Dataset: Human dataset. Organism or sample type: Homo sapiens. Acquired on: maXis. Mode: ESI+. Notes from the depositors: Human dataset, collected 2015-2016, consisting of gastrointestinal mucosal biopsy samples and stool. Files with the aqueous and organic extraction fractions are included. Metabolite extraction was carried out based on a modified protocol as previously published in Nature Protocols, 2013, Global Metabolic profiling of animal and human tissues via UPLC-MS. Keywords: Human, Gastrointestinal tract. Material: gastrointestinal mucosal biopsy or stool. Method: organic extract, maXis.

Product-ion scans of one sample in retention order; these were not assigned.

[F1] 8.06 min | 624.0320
very strong (above 50% of base peak) at m/z 622.0289.
medium (5-20%) at m/z 558.0153	540.0059	477.9886.
weak (below 5%) at m/z 475.9923	393.9684.

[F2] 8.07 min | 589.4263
very strong (above 50% of base peak) at m/z 589.4248.
medium (5-20%) at m/z 503.9568	501.1406	467.3123	439.2033	415.7673	392.2821	378.2511	370.7042	307.2976	302.1368	301.1375	285.9255	229.9285	203.0376	198.0272	183.1404	125.0929.

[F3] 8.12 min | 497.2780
very strong (above 50% of base peak) at m/z 497.2744.
strong (20-50%) at m/z 441.2141	184.0739.
medium (5-20%) at m/z 453.2863	442.2229	420.8490	366.7536	335.0631	322.3540	313.2737	313.0000	233.1527	215.8898	204.9994	181.1257	175.1118	140.0665	125.0017.

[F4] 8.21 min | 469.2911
very strong (above 50% of base peak) at m/z 469.2904.
strong (20-50%) at m/z 344.2264	343.2216.
medium (5-20%) at m/z 467.3423	396.7458	331.1848	328.2323	295.3116	265.1163	241.0709	203.0262	184.0696	181.0349	165.1721	153.1004	139.1088	123.1220	101.0557.

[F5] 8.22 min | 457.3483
very strong (above 50% of base peak) at m/z 457.3484.
medium (5-20%) at m/z 455.3289	247.1046	210.9719	184.0742	149.0958.
weak (below 5%) at m/z 419.2560	334.1867	327.9911	324.7628	322.2244	270.1665	250.9346	246.1276	221.0429	210.0448	174.1006	164.1034.

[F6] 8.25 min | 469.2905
very strong (above 50% of base peak) at m/z 469.2892	343.2227.
medium (5-20%) at m/z 361.2356	344.2309	295.3115	264.1559	242.1304	223.0751	199.0215	187.0371	186.0516	165.1669	163.1180	141.0780	139.1486	117.0666	107.0817	93.0672.

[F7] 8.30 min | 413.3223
very strong (above 50% of base peak) at m/z 413.3234.
medium (5-20%) at m/z 405.7682	339.2210	325.7844	311.1845	302.1448	301.1369	295.2022	254.2485	224.9969	193.1595	189.0816	184.0702	180.9492	154.9414	151.1147	147.0832	119.0846.

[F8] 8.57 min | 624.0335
very strong (above 50% of base peak) at m/z 622.0290.
medium (5-20%) at m/z 540.0056	477.9876.
weak (below 5%) at m/z 558.0156	475.9929	455.9858	393.9698.

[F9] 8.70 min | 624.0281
very strong (above 50% of base peak) at m/z 622.0248.
medium (5-20%) at m/z 540.0016	477.9846.
weak (below 5%) at m/z 558.0131	475.9881	455.9828	393.9661.

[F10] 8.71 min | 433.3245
very strong (above 50% of base peak) at m/z 433.3255.
strong (20-50%) at m/z 184.0739.
medium (5-20%) at m/z 337.2003	306.9506	281.1006	242.1072	237.0033	199.0285	195.9642	193.0146	190.9930	184.0306	169.0232	159.0140	147.1184	129.0685	122.1021	94.9884.

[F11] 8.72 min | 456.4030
very strong (above 50% of base peak) at m/z 456.4046.
strong (20-50%) at m/z 404.3002	397.3278	184.0710	144.1000.
medium (5-20%) at m/z 422.3102	398.3344	362.7600	318.7018	313.3251	293.1670	277.2897	249.0521	217.0772	208.0560	147.1146	109.1014	71.9239.

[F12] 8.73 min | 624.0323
very strong (above 50% of base peak) at m/z 622.0286.
medium (5-20%) at m/z 540.0063	477.9874.
weak (below 5%) at m/z 558.0160	475.9928	393.9695.

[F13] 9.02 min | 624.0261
very strong (above 50% of base peak) at m/z 622.0246.
medium (5-20%) at m/z 540.0012.
weak (below 5%) at m/z 558.0101	477.9833	475.9892	393.9672.

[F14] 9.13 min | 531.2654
very strong (above 50% of base peak) at m/z 119.0833.
strong (20-50%) at m/z 529.3974	133.0630.
medium (5-20%) at m/z 467.1993	345.1433	265.1294	263.1256	261.1184	239.0753	237.9885	237.1582	183.9838	159.1310	137.0938	120.0875	118.8355	105.0701	83.0425.

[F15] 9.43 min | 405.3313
very strong (above 50% of base peak) at m/z 264.2664	184.0713.
strong (20-50%) at m/z 405.3294.
medium (5-20%) at m/z 364.1642	360.3167	339.2198	267.2848	265.2726	213.1260	191.0703	185.0763	183.9636	147.0777	124.9984	107.0880	104.1065	98.9840	96.0844.

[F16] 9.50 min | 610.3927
very strong (above 50% of base peak) at m/z 425.3877.
strong (20-50%) at m/z 426.3912.
medium (5-20%) at m/z 505.3513	438.3814	173.0165	155.0060	98.9811.
weak (below 5%) at m/z 439.3875	427.3961	106.0463.

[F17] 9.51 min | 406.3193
very strong (above 50% of base peak) at m/z 184.0684.
strong (20-50%) at m/z 264.2624.
medium (5-20%) at m/z 360.3126	339.2159	285.1362	266.2717	265.2677	231.8319	188.9979	185.0709	185.0023	173.0046	167.0346	166.0584	160.0709	124.9963	121.0967	110.0993.

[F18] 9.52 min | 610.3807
very strong (above 50% of base peak) at m/z 425.3797.
strong (20-50%) at m/z 426.3832.
medium (5-20%) at m/z 438.3744	173.0134	155.0032	98.9789.
weak (below 5%) at m/z 505.3431	439.3771	427.3840	106.0444.

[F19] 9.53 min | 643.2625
very strong (above 50% of base peak) at m/z 643.2608.
medium (5-20%) at m/z 623.3007	556.8277	375.1459	184.0658	133.0949	115.9591.
weak (below 5%) at m/z 621.0617	567.4122	539.3452	437.3702	390.2508	277.0892	259.1228	195.9138	186.0687	169.0889	154.9960.

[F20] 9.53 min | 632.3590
very strong (above 50% of base peak) at m/z 632.3610	545.3306	425.3773	264.2535	207.9888.
strong (20-50%) at m/z 546.3383	527.3248	426.3796	274.0821	256.0706	176.9845	120.9608.
medium (5-20%) at m/z 505.3373	369.4151	282.0245	271.1622	233.0092	175.1412.

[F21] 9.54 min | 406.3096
very strong (above 50% of base peak) at m/z 264.2566	184.0647.
strong (20-50%) at m/z 124.9969.
medium (5-20%) at m/z 387.3075	362.3130	360.3065	352.1696	339.9750	300.9723	297.8733	265.2616	248.7843	199.0186	188.9991	185.0692	185.0041	179.0056	126.0161.

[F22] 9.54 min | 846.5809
very strong (above 50% of base peak) at m/z 662.5853	661.5823	184.0647.
strong (20-50%) at m/z 663.5778.
medium (5-20%) at m/z 661.6908	660.5588	659.5687	656.5823	508.5327	478.4308	396.1512	352.2688	339.2684	323.3106	265.2381	264.2556	151.1107	109.0942.

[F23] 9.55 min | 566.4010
very strong (above 50% of base peak) at m/z 425.3862.
strong (20-50%) at m/z 426.3901.
medium (5-20%) at m/z 460.7534	427.3968	413.2758	413.2071	394.3929	325.1953	306.1931	267.9979	216.0560	184.0904	184.0667	155.1051	155.0029	147.0144	140.0681	124.0159.

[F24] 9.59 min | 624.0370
very strong (above 50% of base peak) at m/z 622.0317.
medium (5-20%) at m/z 558.0182	540.0066	477.9899.
weak (below 5%) at m/z 624.0351	475.9945	393.9719.

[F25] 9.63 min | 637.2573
very strong (above 50% of base peak) at m/z 581.1994.
strong (20-50%) at m/z 637.2561	582.2024	525.1409	393.0572	336.9992.
medium (5-20%) at m/z 583.2078	526.1443	469.0843	452.3845	451.3793	394.0599	239.0283	148.1102	147.1056.
weak (below 5%) at m/z 338.0034	227.0291	155.0017.

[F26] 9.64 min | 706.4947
very strong (above 50% of base peak) at m/z 526.4445	282.2591.
strong (20-50%) at m/z 545.4570	544.4531	527.4512	508.4344	300.2664	283.2647	265.2352	264.2509	184.0610.
medium (5-20%) at m/z 566.5235	528.4460	509.4383	490.4268	285.9406	270.2570	244.2071.

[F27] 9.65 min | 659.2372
very strong (above 50% of base peak) at m/z 659.2380.
weak (below 5%) at m/z 639.2588	638.4266	583.2090	572.3212	571.3450	391.1425	335.0975	285.0722	264.2487	204.0742	194.9845	184.0618	179.0909	152.0118	144.0583	127.0300	110.0148.

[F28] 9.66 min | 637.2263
very strong (above 50% of base peak) at m/z 581.1703.
strong (20-50%) at m/z 637.2255	582.1735	525.1142	393.0372	336.9823.
medium (5-20%) at m/z 583.1754	526.1170	469.0588	394.0407	239.0172	147.0981.
weak (below 5%) at m/z 337.9855.

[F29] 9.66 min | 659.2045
very strong (above 50% of base peak) at m/z 659.2053.
weak (below 5%) at m/z 640.2386	639.2349	638.2230	637.2275	583.1695	582.1729	581.1724	526.1210	525.0334	395.0468	394.0431	392.1135	391.1159	274.0514	184.0510	162.0517	138.0389.

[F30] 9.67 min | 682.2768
very strong (above 50% of base peak) at m/z 638.2280	582.1739.
strong (20-50%) at m/z 639.2287	637.2256	583.1746	581.1695	526.1165.
medium (5-20%) at m/z 640.2392	527.1196	525.1124	469.0560	394.0392	393.0380	337.9810	336.9806	295.0656	239.0134	147.0983.

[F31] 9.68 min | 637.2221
very strong (above 50% of base peak) at m/z 581.1653.
strong (20-50%) at m/z 637.2199	582.1666	525.1098	393.0340	336.9792.
medium (5-20%) at m/z 526.1126	469.0547	394.0369	239.0147	147.0970.
weak (below 5%) at m/z 583.1698	337.9821.

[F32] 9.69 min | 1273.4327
very strong (above 50% of base peak) at m/z 637.2189.
strong (20-50%) at m/z 638.2213	581.1642.
medium (5-20%) at m/z 639.2250	582.1685	525.1081.

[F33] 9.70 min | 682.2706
very strong (above 50% of base peak) at m/z 638.2228	582.1665.
strong (20-50%) at m/z 637.2205	583.1736	581.1652	526.1097	336.9779.
medium (5-20%) at m/z 639.2228	584.1720	527.1151	526.1725	525.1136	470.0601	394.0344	393.0324	338.9805	337.9823.
weak (below 5%) at m/z 296.0728.

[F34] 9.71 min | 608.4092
very strong (above 50% of base peak) at m/z 184.0566.
strong (20-50%) at m/z 608.4052	425.3584	104.0970.
medium (5-20%) at m/z 590.4012	438.3491	426.3634	260.0326	258.0882	185.0581	166.0484	154.9967	124.9886.
weak (below 5%) at m/z 505.3244	256.2997	169.2181	98.9745	86.0874.

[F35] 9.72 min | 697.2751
very strong (above 50% of base peak) at m/z 659.2253.
strong (20-50%) at m/z 660.2270.
medium (5-20%) at m/z 637.2440	581.1874	525.1350	184.0545.
weak (below 5%) at m/z 638.2496	582.1851	526.1348	393.0471	336.9920.

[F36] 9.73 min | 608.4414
very strong (above 50% of base peak) at m/z 184.0661.
strong (20-50%) at m/z 608.4391	425.3827	104.1025.
medium (5-20%) at m/z 590.4323	438.3790	426.3867	258.0971	185.0695	155.0035	124.9942.
weak (below 5%) at m/z 98.9800.

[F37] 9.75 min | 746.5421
very strong (above 50% of base peak) at m/z 605.5277	184.0664.
strong (20-50%) at m/z 606.5282.
medium (5-20%) at m/z 622.0165	607.5298	604.5148	603.5026	341.2955	339.2762	306.2667	282.2618	271.9962	265.2425	247.2319	185.0684	138.0498	123.1115	109.1003.

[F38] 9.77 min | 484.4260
very strong (above 50% of base peak) at m/z 484.4244.
medium (5-20%) at m/z 441.3564	425.3501	371.1689	357.2438	344.2080	341.2971	303.0908	266.8431	261.1589	241.9811	238.0274	233.1822	231.0774	229.0123	179.1006	123.1177	102.0878.

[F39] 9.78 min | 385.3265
very strong (above 50% of base peak) at m/z 184.0694.
medium (5-20%) at m/z 382.4244	365.2416	318.0261	293.1524	281.1212	279.1366	262.0462	255.0018	248.0545	246.1111	236.0625	222.9566	212.9320	171.0209	167.0035	160.9584	124.9993.

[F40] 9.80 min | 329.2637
very strong (above 50% of base peak) at m/z 264.2645	184.0700.
strong (20-50%) at m/z 236.2326.
medium (5-20%) at m/z 327.3845	327.2230	310.3136	266.2749	237.2376	228.2326	189.0783	184.8736	165.1436	150.1387	131.9884	124.9976	123.1154	98.9824	96.0773.

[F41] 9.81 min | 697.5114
very strong (above 50% of base peak) at m/z 638.4370	514.4469.
strong (20-50%) at m/z 697.5112	639.4440	515.4501	184.0695	146.9790.
medium (5-20%) at m/z 659.2725	638.5713	638.5074	501.3453	493.4764	474.4794	383.2283	155.0073.
weak (below 5%) at m/z 536.4819	363.2004	138.0557.

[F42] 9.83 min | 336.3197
very strong (above 50% of base peak) at m/z 264.2639	184.0698.
strong (20-50%) at m/z 265.2666	236.2316	124.9971.
medium (5-20%) at m/z 237.2391	228.2289	185.0749	98.9823.
weak (below 5%) at m/z 256.2569	229.2229	166.0589	156.8890	109.0953	107.0821.

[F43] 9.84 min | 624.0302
very strong (above 50% of base peak) at m/z 622.0257.
medium (5-20%) at m/z 558.0118	540.0026	477.9856.
weak (below 5%) at m/z 475.9906	455.9852	413.9735	393.9678.

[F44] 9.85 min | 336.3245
very strong (above 50% of base peak) at m/z 184.0722.
strong (20-50%) at m/z 264.2667	236.2357	124.9989.
medium (5-20%) at m/z 265.2702	237.2407	185.0753.
weak (below 5%) at m/z 166.0597	109.0990	98.9850.

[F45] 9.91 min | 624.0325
very strong (above 50% of base peak) at m/z 622.0287.
medium (5-20%) at m/z 540.0055	477.9863.
weak (below 5%) at m/z 558.0156	475.9943	393.9698.

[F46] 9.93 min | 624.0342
very strong (above 50% of base peak) at m/z 622.0288.
medium (5-20%) at m/z 558.0157	540.0052	477.9888.
weak (below 5%) at m/z 475.9937	455.9854	415.9715	393.9688.

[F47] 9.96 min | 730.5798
very strong (above 50% of base peak) at m/z 339.2924	184.0743.
strong (20-50%) at m/z 392.2994	307.3001.
medium (5-20%) at m/z 592.5794	591.5725	589.5596	518.4996	340.2914	338.2773	337.2742	308.3006	294.3155	274.0997	265.2514	125.0010	113.1336	97.0647.

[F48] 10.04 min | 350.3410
very strong (above 50% of base peak) at m/z 262.2523	184.0730.
medium (5-20%) at m/z 350.3414	264.2695	263.2541	185.0761	124.9991.
weak (below 5%) at m/z 321.3178	256.2609	166.0619	108.0804	98.9825	93.0696	60.9294.

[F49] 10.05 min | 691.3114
very strong (above 50% of base peak) at m/z 691.3110.
strong (20-50%) at m/z 184.0741.
medium (5-20%) at m/z 623.0615	622.0220	523.2546	507.1794	463.7656	397.0074	379.7526	370.1878	351.2602	300.2856	284.0565	282.2786	259.0443	241.1573	218.1241	145.1012.

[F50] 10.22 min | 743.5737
very strong (above 50% of base peak) at m/z 743.5731	684.5002	561.5089	560.5068.
strong (20-50%) at m/z 685.5010	184.0755	146.9831.
medium (5-20%) at m/z 686.5029	605.5569	603.5388	562.5073	538.5245.
weak (below 5%) at m/z 606.5524	604.5443	539.5226	206.0570.

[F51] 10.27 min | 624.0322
very strong (above 50% of base peak) at m/z 622.0290.
medium (5-20%) at m/z 540.0047	477.9889.
weak (below 5%) at m/z 624.0322	558.0143	475.9925	455.9860	393.9698.

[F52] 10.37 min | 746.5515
very strong (above 50% of base peak) at m/z 184.0679.
strong (20-50%) at m/z 606.5358	605.5342.
medium (5-20%) at m/z 604.5109	603.5131	265.2449	186.0706	185.0741	155.0072.
weak (below 5%) at m/z 339.2804	309.2929	283.1486	267.2601	216.0624	156.0199	124.9941	109.1016	97.0669.

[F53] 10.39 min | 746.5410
very strong (above 50% of base peak) at m/z 184.0668.
strong (20-50%) at m/z 605.5251.
medium (5-20%) at m/z 607.5396	606.5269	604.5146	603.5120	339.2704	308.2844	267.2581	265.2400	217.1457	186.0681	185.0709	135.1138	124.9951	109.0957.
weak (below 5%) at m/z 307.2658	149.1305.

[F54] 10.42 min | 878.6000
very strong (above 50% of base peak) at m/z 536.4921	518.4824	264.2628.
strong (20-50%) at m/z 519.4877	184.0690.
medium (5-20%) at m/z 861.5892	860.5952	537.4969	520.4927	507.4851	506.4826	314.2597	283.2781	282.2723	265.2642	252.2637	247.2336	121.0994.

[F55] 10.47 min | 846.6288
very strong (above 50% of base peak) at m/z 662.6236	661.6181	184.0755.
strong (20-50%) at m/z 352.2872.
medium (5-20%) at m/z 663.6249	660.6068	659.5961	658.5831	397.3624	339.2924	323.3377	266.2578	265.2543	186.0800	185.0788	155.0108	146.9836	95.0897.

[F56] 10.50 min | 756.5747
very strong (above 50% of base peak) at m/z 756.5727	184.0764.
medium (5-20%) at m/z 337.2801	185.0790	125.0012.
weak (below 5%) at m/z 615.5799	363.2919	339.2885	335.3370	277.2203.

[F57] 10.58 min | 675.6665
very strong (above 50% of base peak) at m/z 338.3376.
strong (20-50%) at m/z 339.3406	321.3109.
medium (5-20%) at m/z 322.3147	303.3000	212.1981	149.1314	135.1150	121.0990.
weak (below 5%) at m/z 268.2595	254.2450	184.1681	177.1621	170.1517	163.1451	128.1051	114.0891	109.0993.

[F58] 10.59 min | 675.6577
very strong (above 50% of base peak) at m/z 338.3331.
strong (20-50%) at m/z 339.3358	321.3061.
medium (5-20%) at m/z 322.3108	303.2956	149.1276	135.1125	111.1138	109.0964.
weak (below 5%) at m/z 282.2707	240.2233	184.1639	177.1582	163.1439	139.1079	128.1026	125.0913	121.0976.

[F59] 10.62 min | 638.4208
very strong (above 50% of base peak) at m/z 453.4169	184.0681.
strong (20-50%) at m/z 454.4212	301.1334	155.0074.
medium (5-20%) at m/z 582.2307	581.2125	466.4163	455.4237	453.4831	449.1380	401.2739	301.1670	282.2743	268.2940	264.2594	106.0485	98.9808.

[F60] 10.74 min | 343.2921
very strong (above 50% of base peak) at m/z 264.2733	184.0767.
strong (20-50%) at m/z 125.0013.
medium (5-20%) at m/z 265.2773	256.2667	185.0806	98.9842.
weak (below 5%) at m/z 166.0657	95.0856.

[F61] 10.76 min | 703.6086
very strong (above 50% of base peak) at m/z 184.0848.
strong (20-50%) at m/z 185.0844.
medium (5-20%) at m/z 703.6029	125.0049.
weak (below 5%) at m/z 186.0857.

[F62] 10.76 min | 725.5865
very strong (above 50% of base peak) at m/z 666.5095	542.5120.
strong (20-50%) at m/z 725.5860	667.5112	543.5147	146.9874.
medium (5-20%) at m/z 668.5156	544.5189	184.0802.
weak (below 5%) at m/z 520.5287	502.5179.

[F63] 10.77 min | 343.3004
very strong (above 50% of base peak) at m/z 264.2788	184.0808.
strong (20-50%) at m/z 125.0042.
medium (5-20%) at m/z 265.2821	256.2723	185.0834	166.0680.
weak (below 5%) at m/z 109.0997.

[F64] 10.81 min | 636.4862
very strong (above 50% of base peak) at m/z 184.0711.
strong (20-50%) at m/z 636.4860.
medium (5-20%) at m/z 618.4730	453.4235	185.0737	124.9992	104.1050.
weak (below 5%) at m/z 454.4245	258.1082.

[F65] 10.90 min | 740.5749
very strong (above 50% of base peak) at m/z 740.5776	184.0769.
medium (5-20%) at m/z 411.2282	410.2220	400.2303	398.2252	341.2108	340.2169	339.2130	185.0799.
weak (below 5%) at m/z 682.4730	594.4509	542.5004	502.5114	343.2081	264.2750	214.0758	202.0542.

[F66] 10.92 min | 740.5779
very strong (above 50% of base peak) at m/z 740.5816	184.0768.
medium (5-20%) at m/z 704.5805	703.5966	683.5083	603.5437	594.4485	411.2375	410.2251	400.2231	398.2289	341.3181	341.2027	339.2128	256.2329	185.0782.
weak (below 5%) at m/z 428.2326	178.9748.

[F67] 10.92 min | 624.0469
very strong (above 50% of base peak) at m/z 622.0429.
medium (5-20%) at m/z 558.0254	540.0182.
weak (below 5%) at m/z 478.0002	476.0038.

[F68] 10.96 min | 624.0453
very strong (above 50% of base peak) at m/z 622.0419.
medium (5-20%) at m/z 540.0161	477.9983.
weak (below 5%) at m/z 558.0267	476.0049	393.9780.

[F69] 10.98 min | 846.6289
very strong (above 50% of base peak) at m/z 661.6180	184.0738.
strong (20-50%) at m/z 662.6213.
medium (5-20%) at m/z 842.6765	663.6266	660.5980	659.6016	397.3735	352.2873	323.3326	265.2503	247.2463	185.0759	137.1323	123.1182.
weak (below 5%) at m/z 844.6821	576.2505	339.2935.

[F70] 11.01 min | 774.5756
very strong (above 50% of base peak) at m/z 184.0692.
medium (5-20%) at m/z 634.5635	633.5649	601.5042	362.2670	361.2658	339.2833	185.0727	146.9779.
weak (below 5%) at m/z 772.5911	661.2931	635.5657	594.4366	593.4395	340.2822	293.2038	270.2217	186.0737.

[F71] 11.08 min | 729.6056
very strong (above 50% of base peak) at m/z 184.0778.
medium (5-20%) at m/z 727.5880	669.5149	668.5125	545.5205	544.5175	185.0810	146.9848.

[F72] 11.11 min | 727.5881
very strong (above 50% of base peak) at m/z 184.0777.
strong (20-50%) at m/z 727.5883	668.5129	544.5176	146.9847.
medium (5-20%) at m/z 670.5194	669.5178	666.4963	545.5198	542.5020	522.5367.
weak (below 5%) at m/z 543.5053	543.4469	339.2946	185.0816.

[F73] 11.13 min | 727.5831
very strong (above 50% of base peak) at m/z 668.5091	544.5140	184.0764.
strong (20-50%) at m/z 727.5828	669.5112	545.5162	146.9841.
medium (5-20%) at m/z 670.5126	666.4944	542.4979	522.5319	339.2918	185.0811.
weak (below 5%) at m/z 725.5663	667.4934	667.4384	546.5219	543.5013.

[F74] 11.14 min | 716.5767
very strong (above 50% of base peak) at m/z 264.2730	184.0763.
strong (20-50%) at m/z 518.5001	265.2755	252.2720.
medium (5-20%) at m/z 537.5137	536.5118	520.5145	519.5018	506.5003	282.2832	272.2627.
weak (below 5%) at m/z 698.5669	521.5137	253.2763	185.0801.
